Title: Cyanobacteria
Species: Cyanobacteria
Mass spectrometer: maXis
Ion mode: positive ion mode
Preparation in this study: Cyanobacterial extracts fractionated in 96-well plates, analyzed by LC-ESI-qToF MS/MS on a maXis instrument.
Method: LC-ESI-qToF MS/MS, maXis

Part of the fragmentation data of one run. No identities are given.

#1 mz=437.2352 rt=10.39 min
m/z           Height [%]
===========================
437.236       100
434.287       10
137.134       10
320.870       9
214.967       9
369.168       8
127.138       8
113.061       7
172.077       7
231.092       7
226.948       7
252.877       7
435.297       7
347.166       6
367.147       6
369.221       6
184.888       6
185.894       6
304.842       6
318.300       6
322.021       6
325.064       6

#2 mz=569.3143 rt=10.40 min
m/z           Height [%]
===========================
569.313       100
226.952       26
362.922       20
158.963       19
430.918       14
431.906       13
567.319       11
294.938       10
565.334       10
364.863       9
502.907       9
567.034       8
227.954       7
487.249       7
305.159       7
370.354       7
440.284       7
467.305       7
538.443       7
502.396       6
418.034       6
550.550       6

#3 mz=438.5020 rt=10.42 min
m/z           Height [%]
===========================
438.504       100
371.154       9
436.366       8
224.042       8
84.989        8
317.374       7
175.024       7
286.184       7
133.104       6
402.247       6
302.176       6
315.151       6
395.339       6
427.195       6
435.245       6
313.091       6
339.928       6
147.066       5
239.243       5
301.183       5
415.856       5
418.335       5

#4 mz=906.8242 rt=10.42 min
m/z           Height [%]
===========================
494.564       100
904.571       26
362.923       25
430.916       21
226.953       19
495.566       19
770.850       18
158.963       16
441.296       16
227.959       14
362.979       13
163.150       12
503.822       11
904.073       11
498.900       11
903.561       11
872.831       10
485.392       10
496.540       10
849.444       10
353.042       9
294.932       9

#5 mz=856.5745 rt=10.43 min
m/z           Height [%]
===========================
441.297       100
442.301       29
438.502       11
439.506       8
522.600       7
226.950       5
494.569       4
854.605       4
523.595       4
265.967       4
440.509       4
584.902       4
495.569       3
842.059       3
475.806       3
405.984       3
498.903       3
790.345       3
147.071       3
200.954       3
209.113       3
257.086       3

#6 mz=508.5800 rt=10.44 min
m/z           Height [%]
===========================
508.580       100
441.297       29
306.889       9
442.292       6
506.569       6
470.369       6
391.281       5
257.303       4
491.915       4
151.984       4
303.904       4
64.985        4
227.202       4
243.892       4
282.318       4
443.296       4
483.354       4
242.285       4
106.086       4
158.962       4
506.336       4
438.248       4

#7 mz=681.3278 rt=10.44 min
m/z           Height [%]
===========================
681.324       100
503.238       52
549.289       46
593.272       44
594.270       38
226.948       25
504.247       25
678.488       18
677.489       16
479.243       16
636.279       14
679.479       14
679.348       13
395.026       13
505.284       12
603.253       12
119.085       12
426.203       11
474.950       11
176.028       11
427.202       11
501.233       11

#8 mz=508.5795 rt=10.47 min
m/z           Height [%]
===========================
508.580       100
441.296       19
506.562       8
442.300       6
469.364       5
477.434       4
256.298       4
356.730       4
112.056       4
190.901       4
191.184       4
498.310       4
270.312       4
493.430       3
280.226       3
505.963       3
122.978       3
246.101       3
447.420       3
268.298       3
372.155       3
437.128       3

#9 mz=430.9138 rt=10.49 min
m/z           Height [%]
===========================
226.951       100
429.312       53
362.929       17
415.253       14
158.967       13
333.274       11
243.110       10
309.281       10
340.860       10
159.970       9
197.969       9
90.980        9
297.070       9
428.388       8
177.107       8
221.144       8
428.351       8
139.148       8
428.297       7
429.264       6

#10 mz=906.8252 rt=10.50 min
m/z           Height [%]
===========================
494.567       100
226.951       47
430.916       37
362.927       24
441.295       22
903.569       21
634.875       20
904.594       17
770.848       17
442.297       14
598.402       13
906.837       13
190.118       12
461.279       11
904.561       11
771.847       11
818.180       11
498.908       11
469.906       11
838.828       10
877.862       10
495.562       10

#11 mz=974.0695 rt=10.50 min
m/z           Height [%]
===========================
494.565       100
495.569       31
226.951       16
362.929       16
702.867       13
538.258       10
553.458       8
971.654       8
496.566       7
522.589       7
608.037       7
838.842       7
189.093       7
605.257       6
160.133       6
770.863       6
539.361       5
697.179       5
837.432       5
438.496       5
352.884       5
363.939       5

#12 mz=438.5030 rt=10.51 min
m/z           Height [%]
===========================
438.503       100
265.967       3
407.202       2
172.017       2
197.113       2
288.917       2
418.485       2
229.198       2
215.276       2
301.210       2
371.167       1
419.854       1
327.043       1
380.323       1
429.286       1
283.326       1
298.870       1
436.371       1
436.994       1
200.069       1
241.257       1
330.055       1

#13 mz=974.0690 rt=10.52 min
m/z           Height [%]
===========================
494.566       100
495.566       60
226.951       41
496.568       27
498.906       14
294.936       13
158.961       12
702.867       12
362.927       8
522.589       7
838.844       7
954.876       7
591.220       7
612.934       7
180.105       7
904.564       7
520.221       6
570.264       6
658.491       6
643.203       6
243.935       6
566.891       6

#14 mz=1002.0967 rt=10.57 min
m/z           Height [%]
===========================
522.597       100
523.597       39
388.852       15
265.972       10
999.557       10
226.951       8
687.229       8
495.573       8
524.606       7
367.288       6
283.996       6
101.094       6
158.964       6
494.560       6
1000.556      6
702.849       6
310.216       6
352.922       6
473.196       6
566.902       5
590.464       5
520.581       5

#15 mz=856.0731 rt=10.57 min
m/z           Height [%]
===========================
441.298       100
438.503       85
439.506       36
442.296       27
226.953       14
495.569       12
723.477       9
430.915       8
123.067       8
362.925       8
401.933       8
794.799       8
440.510       8
294.182       7
133.092       7
490.310       7
788.784       7
853.580       7
206.124       7
221.144       7
720.627       7
446.827       7

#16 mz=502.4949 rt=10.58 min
m/z           Height [%]
===========================
502.497       100
500.517       11
437.238       10
226.952       8
500.353       7
500.774       7
388.842       6
227.953       6
431.917       6
320.867       6
158.965       6
341.195       6
119.049       6
350.809       6
67.948        5
230.143       5
123.098       5
232.987       5
398.162       5
282.192       4
458.954       4
192.185       4

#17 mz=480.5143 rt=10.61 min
m/z           Height [%]
===========================
480.516       100
441.298       21
256.266       18
442.305       11
312.324       4
450.225       4
477.275       4
129.991       4
478.206       4
257.267       4
144.074       4
420.998       4
463.365       4
179.183       3
168.148       3
184.891       3
232.137       3
477.311       3
184.118       3
279.997       3
420.227       3
448.074       3

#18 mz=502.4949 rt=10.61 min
m/z           Height [%]
===========================
502.496       100
500.522       32
320.866       16
437.233       14
158.964       11
226.951       11
438.239       9
388.863       7
306.889       6
129.984       6
166.092       6
276.269       6
301.011       5
399.241       5
140.957       5
144.079       5
287.155       5
320.192       5
476.945       5
227.953       5
419.281       5
364.886       5

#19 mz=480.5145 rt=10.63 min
m/z           Height [%]
===========================
480.516       100
441.297       13
256.260       10
228.232       7
442.299       7
477.240       5
443.302       5
477.317       4
284.302       4
264.809       3
270.323       3
257.267       3
116.107       3
312.352       3
331.193       3
123.120       3
448.242       3
298.313       2
304.706       2
364.707       2
437.157       2
478.280       2

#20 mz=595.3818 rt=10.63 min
m/z           Height [%]
===========================
595.385       100
226.955       17
252.876       17
320.876       12
593.448       12
437.453       12
311.294       11
525.287       11
294.932       10
362.929       10
462.888       10
107.083       10
301.211       9
156.991       9
456.833       9
575.401       9
525.379       9
158.962       8
231.089       8
326.339       8
392.976       8
161.132       8

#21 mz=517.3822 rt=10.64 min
m/z           Height [%]
===========================
517.380       100
441.295       83
477.316       75
177.085       71
320.861       56
485.457       49
503.300       49
514.296       48
308.935       46
442.316       46
507.350       46
268.315       44
478.327       43
129.988       42
349.193       42
514.817       42
381.300       40
107.056       38
426.076       38
211.118       37
319.697       37
515.336       37

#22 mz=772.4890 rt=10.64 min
m/z           Height [%]
===========================
634.887       100
226.950       86
566.889       84
498.900       82
772.494       79
430.917       74
362.917       67
158.963       60
702.858       52
397.273       34
294.939       33
769.472       33
311.874       31
424.271       30
739.470       30
436.991       30
712.838       29
631.642       29
161.125       28
584.373       28
678.509       28
748.285       28

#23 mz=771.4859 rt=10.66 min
m/z           Height [%]
===========================
771.485       100
498.902       29
226.952       28
634.878       26
158.965       21
566.886       21
362.922       18
769.270       18
430.910       16
769.003       13
769.474       13
759.903       11
454.278       10
244.169       10
431.913       10
548.868       9
549.361       9
768.484       9
272.169       8
557.007       8
645.426       8
445.519       8

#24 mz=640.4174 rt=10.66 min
m/z           Height [%]
===========================
640.409       100
637.335       19
566.294       18
209.015       17
575.457       17
217.140       16
488.826       16
569.307       16
226.952       16
548.687       15
637.468       15
242.933       15
299.211       15
391.202       14
252.885       14
311.157       14
636.488       14
158.967       14
272.086       14
366.971       14
119.090       13
301.173       13

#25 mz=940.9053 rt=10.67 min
m/z           Height [%]
===========================
522.594       100
226.952       46
523.598       40
524.604       24
362.925       21
158.964       19
430.909       18
508.596       15
938.593       14
809.743       12
430.264       12
645.123       12
860.774       11
396.269       11
651.432       11
920.645       10
492.975       10
642.906       10
325.064       10
393.043       10
461.317       10
135.042       10

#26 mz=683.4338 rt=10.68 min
m/z           Height [%]
===========================
683.436       100
681.417       11
362.928       10
494.333       8
620.415       8
681.748       8
244.975       7
417.261       7
425.933       7
252.885       7
335.251       7
640.965       7
651.926       7
208.132       7
598.900       7
421.292       7
346.239       7
131.014       7
614.395       7
213.135       6
366.240       6
429.085       6

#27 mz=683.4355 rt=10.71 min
m/z           Height [%]
===========================
683.432       100
680.620       12
158.963       10
681.425       9
107.071       8
345.228       8
430.910       8
613.333       8
605.478       8
287.131       7
592.861       7
681.380       7
554.356       7
569.045       7
387.264       7
457.266       7
132.989       7
571.250       7
615.130       7
547.261       7
626.929       7
226.955       7

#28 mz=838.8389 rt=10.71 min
m/z           Height [%]
===========================
226.951       100
362.927       39
566.897       26
634.883       20
770.865       20
401.939       19
430.913       19
498.901       17
566.886       16
158.963       16
771.495       14
702.875       14
494.590       13
438.498       13
772.483       13
379.242       13
495.577       12
237.161       12
738.539       12
819.805       12
156.988       11
635.889       11

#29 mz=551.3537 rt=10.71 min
m/z           Height [%]
===========================
551.358       100
122.098       18
303.138       17
481.258       16
503.251       14
548.591       14
548.514       12
381.186       11
226.949       11
338.326       11
411.746       11
254.283       11
547.359       11
477.270       10
198.084       10
200.089       10
397.169       10
242.927       10
482.257       9
509.380       9
283.319       9
400.193       9

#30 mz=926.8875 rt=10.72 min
m/z           Height [%]
===========================
494.566       100
495.568       46
226.953       15
496.576       11
438.501       8
508.578       8
861.565       5
831.052       5
483.158       5
362.925       4
375.245       4
522.592       4
456.840       4
878.086       4
892.571       4
506.098       4
294.939       4
493.479       4
498.567       4
540.924       4
719.847       4
778.916       4

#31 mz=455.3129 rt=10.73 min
m/z           Height [%]
===========================
455.316       100
329.171       4
252.871       4
453.259       3
175.016       3
453.518       3
320.861       3
216.932       3
330.176       2
247.208       2
259.922       2
328.215       2
184.978       2
435.225       2
451.442       2
317.923       2
453.205       2
184.883       2
418.433       2
452.474       2
412.288       2
453.775       2

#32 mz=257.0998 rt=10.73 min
m/z           Height [%]
===========================
257.099       100
235.903       6
255.125       6
215.888       5
255.160       5
207.966       5
240.998       5
120.996       5
239.148       5
214.008       5

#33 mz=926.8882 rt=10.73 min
m/z           Height [%]
===========================
494.566       100
495.566       43
496.575       11
522.595       9
508.590       7
510.565       6
438.502       5
524.604       5
923.014       4
366.903       4
437.786       4
523.592       4
226.955       4
316.208       4
389.265       4
862.780       4
897.610       4
323.140       4
522.642       4
129.993       3
382.984       3
859.536       3

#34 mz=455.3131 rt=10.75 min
m/z           Height [%]
===========================
455.314       100
453.367       6
320.871       6
184.891       5
185.886       5
453.315       4
347.166       4
216.927       4
367.144       4
425.962       4
408.780       4
452.322       4
234.042       4
219.210       4
453.788       4
317.938       3
175.014       3
385.142       3
451.248       3
226.250       3
255.293       3
352.287       3

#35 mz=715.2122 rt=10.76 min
m/z           Height [%]
===========================
715.209       100
667.171       76
665.178       59
639.180       47
697.197       43
637.181       38
638.190       33
699.198       31
713.380       30
713.433       30
668.173       26
698.209       26
712.450       24
640.188       23
700.199       22
586.245       21
158.964       21
449.229       20
580.128       20
566.115       19
595.142       19
437.283       18

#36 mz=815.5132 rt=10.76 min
m/z           Height [%]
===========================
815.513       100
226.953       26
209.047       11
453.784       11
449.297       11
243.942       10
794.555       10
568.363       10
388.218       10
540.352       10
477.175       10
605.901       10
194.104       9
527.320       9
339.254       9
456.331       9
549.365       9
648.456       9
432.262       9
494.662       9
441.326       9
487.122       9

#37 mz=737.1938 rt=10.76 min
m/z           Height [%]
===========================
737.198       100
635.279       32
475.246       29
430.914       28
226.951       25
575.264       22
548.275       18
158.965       18
679.178       17
613.262       17
535.227       15
476.206       15
604.266       14
469.935       14
576.267       13
637.761       13
309.230       13
409.259       12
390.267       12
537.900       12
590.239       12
151.044       12

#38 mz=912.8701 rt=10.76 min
m/z           Height [%]
===========================
494.567       100
495.565       33
226.951       17
438.511       13
522.593       13
439.495       9
523.602       8
481.562       7
496.572       7
370.956       6
174.940       6
892.889       6
552.363       6
200.956       6
635.401       6
909.570       6
97.063        5
265.956       5
477.388       5
893.097       5
480.549       5
157.108       5

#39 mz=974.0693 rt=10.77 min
m/z           Height [%]
===========================
494.565       100
495.571       35
226.951       17
496.580       15
430.912       13
702.870       13
522.599       12
362.926       8
427.862       8
770.849       8
523.613       7
268.312       7
838.833       7
558.875       6
854.418       6
566.882       6
266.964       6
808.444       6
259.124       6
265.958       6
904.290       6
524.606       5

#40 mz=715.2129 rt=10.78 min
m/z           Height [%]
===========================
715.211       100
699.197       80
637.185       64
697.204       50
639.181       44
667.172       35
712.421       32
698.202       32
665.168       26
638.184       25
442.869       23
563.138       21
158.965       20
640.173       18
577.293       17
587.257       17
226.954       16
711.436       16
566.149       15
700.206       15
595.159       14
641.438       14

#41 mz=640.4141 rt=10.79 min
m/z           Height [%]
===========================
640.406       100
226.948       28
637.380       19
185.080       17
637.492       16
382.029       16
155.069       15
269.960       15
239.037       15
124.937       14
446.818       14
381.209       14
408.911       14
534.348       14
204.112       13
272.198       13
364.934       13
375.197       13
559.263       13
605.908       13
187.144       13
282.322       13

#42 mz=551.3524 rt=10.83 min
m/z           Height [%]
===========================
551.352       100
254.284       25
549.288       24
481.268       21
508.537       13
122.093       13
401.917       13
515.298       12
503.238       11
482.285       10
408.733       10
158.965       10
321.341       10
534.567       9
107.066       9
218.076       9
252.881       9
549.406       9
228.237       9
281.312       9
263.094       8
535.520       8

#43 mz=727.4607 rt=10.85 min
m/z           Height [%]
===========================
727.460       100
526.350       9
246.073       9
456.831       8
252.870       8
695.387       7
145.086       7
687.452       7
564.367       7
248.210       7
642.895       7
423.270       6
711.476       6
149.119       6
339.230       6
320.914       6
547.354       6
592.815       6
501.362       6
548.383       6
275.016       6
323.161       6

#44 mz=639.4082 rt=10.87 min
m/z           Height [%]
===========================
639.407       100
569.306       12
158.964       12
226.952       12
553.295       10
637.404       10
278.188       9
637.529       9
637.351       9
362.328       8
242.946       8
616.599       8
433.297       8
575.603       8
257.937       7
637.456       7
294.948       7
329.226       7
637.295       7
159.970       6
231.101       6
593.279       6

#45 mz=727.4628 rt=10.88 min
m/z           Height [%]
===========================
727.460       100
226.953       19
592.827       12
215.145       10
388.852       10
255.150       10
686.427       10
658.360       9
221.192       9
388.245       9
333.188       8
418.931       8
553.857       8
662.448       8
230.116       8
725.558       8
713.636       8
256.127       8
321.865       8
494.560       8
688.564       7
691.444       7

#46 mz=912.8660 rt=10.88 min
m/z           Height [%]
===========================
494.565       100
495.569       55
226.957       15
496.575       15
522.592       14
843.501       9
882.725       8
441.299       8
265.972       8
298.987       7
302.000       7
741.882       7
855.670       6
909.578       6
605.906       6
714.562       6
430.923       6
579.922       6
103.077       6
495.694       6
882.547       6
738.270       6

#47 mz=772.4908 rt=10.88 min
m/z           Height [%]
===========================
226.951       100
772.487       62
362.927       33
294.934       25
430.918       21
566.889       20
158.963       19
265.958       18
634.873       18
702.870       17
498.901       15
770.840       13
768.770       12
748.298       11
361.885       10
691.046       10
591.381       9
608.736       9
252.171       9
175.038       9
534.341       9
655.423       9

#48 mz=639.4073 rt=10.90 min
m/z           Height [%]
===========================
639.407       100
569.311       16
637.435       12
283.263       12
514.261       11
637.340       9
197.980       9
637.472       8
156.996       8
263.159       8
287.182       7
265.962       7
122.097       7
200.957       7
427.281       7
424.258       6
437.128       6
171.084       6
175.074       6
251.131       6
461.237       6
554.305       6

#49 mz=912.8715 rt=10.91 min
m/z           Height [%]
===========================
494.567       100
495.562       42
522.600       16
226.951       15
438.507       15
496.580       14
158.962       13
484.826       8
510.873       8
504.961       8
737.479       8
479.573       8
363.256       7
430.913       7
133.090       7
287.688       7
313.235       7
909.645       7
382.956       7
881.599       7
114.969       6
324.128       6

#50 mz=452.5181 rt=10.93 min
m/z           Height [%]
===========================
452.518       100
253.306       28
229.274       24
419.166       22
143.108       21
282.322       21
141.129       21
329.077       21
370.974       21
333.279       20
369.175       19
384.711       18
184.894       17
436.475       17
242.273       17
365.159       17
384.746       17
176.981       16
252.262       16
319.191       16

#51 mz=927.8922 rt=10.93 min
m/z           Height [%]
===========================
494.565       100
495.569       40
496.569       19
226.951       16
522.594       8
263.182       7
871.424       7
227.205       6
430.907       6
925.512       6
538.216       6
438.490       6
523.594       6
860.285       6
597.284       6
504.756       5
772.526       5
893.083       5
379.921       5
475.320       5
859.357       5
308.687       5

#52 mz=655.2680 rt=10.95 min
m/z           Height [%]
===========================
655.268       100
595.242       55
596.248       28
597.244       21
653.416       18
598.237       17
495.192       12
493.173       11
494.187       11
559.268       11
619.283       9
621.307       9
122.095       9
158.960       9
226.953       9
652.494       9
620.304       8
560.274       8
483.186       8
652.322       8
519.244       7
525.202       7

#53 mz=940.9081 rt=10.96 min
m/z           Height [%]
===========================
522.598       100
523.602       48
494.562       40
226.951       38
524.607       28
495.577       27
430.911       14
498.906       11
354.970       11
362.921       10
420.344       10
419.351       10
938.570       10
659.289       9
295.337       9
593.884       9
270.995       9
524.819       9
487.055       8
139.068       8
294.933       8
407.818       8

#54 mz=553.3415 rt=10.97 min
m/z           Height [%]
===========================
497.277       100
498.281       49
551.355       29
499.281       12
441.214       12
553.345       8
550.626       6
442.221       5
265.952       4
551.613       4
484.333       4
498.370       4
129.990       3
504.315       3
465.257       3
482.255       3
188.065       3
282.140       3
467.165       3
498.433       3
122.096       3
251.190       3

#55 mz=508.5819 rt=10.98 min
m/z           Height [%]
===========================
508.580       100
282.317       10
506.555       10
371.167       7
469.326       6
441.292       6
237.114       5
323.149       5
505.815       5
255.298       5
322.198       4
254.285       4
184.885       4
218.067       4
506.418       4
479.235       4
468.174       4
256.320       4
270.322       4
136.998       4
465.326       4
129.983       4

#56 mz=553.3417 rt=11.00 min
m/z           Height [%]
===========================
497.277       100
551.353       45
498.282       24
550.622       8
499.287       6
441.212       6
256.307       5
551.436       5
551.622       5
483.286       5
409.405       4
153.131       4
465.250       4
254.282       4
270.976       4
516.305       4
208.180       4
484.245       4
141.053       3
171.114       3
417.243       3
482.264       3

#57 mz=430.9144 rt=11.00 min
m/z           Height [%]
===========================
226.949       100
158.962       19
429.315       14
428.272       12
374.295       11
416.267       10
226.754       9
312.301       8
353.358       8
265.160       8
154.967       8
289.184       8
309.280       8
357.233       8
167.036       7
294.737       7
371.225       7
227.988       7
397.251       7
252.878       7
415.248       7
362.935       7

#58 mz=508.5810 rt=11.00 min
m/z           Height [%]
===========================
508.579       100
469.329       17
441.293       12
301.995       10
371.175       9
442.159       9
116.053       8
256.266       8
392.903       8
256.293       8
506.303       8
172.112       7
354.886       7
461.281       7
505.311       7
156.870       7
426.152       7
460.410       7
507.072       7
111.044       7
265.965       7
437.288       7

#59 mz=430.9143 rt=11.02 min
m/z           Height [%]
===========================
226.952       100
429.312       31
158.959       23
296.089       10
362.924       10
365.101       9
226.899       9
321.153       9
184.891       9
363.999       9
428.283       9
364.064       8
318.871       8
129.995       8
133.087       8
149.024       8
226.740       8
428.219       8
177.113       8
294.948       7
375.198       7
381.427       7

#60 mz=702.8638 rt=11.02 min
m/z           Height [%]
===========================
226.950       100
701.218       61
430.912       48
158.960       41
566.889       30
641.192       25
700.221       23
634.863       19
700.589       17
699.209       16
699.496       16
184.885       16
92.891        14
620.307       13
698.172       13
460.224       13
665.455       13
362.925       12
498.901       12
257.112       12
301.214       12
643.214       12
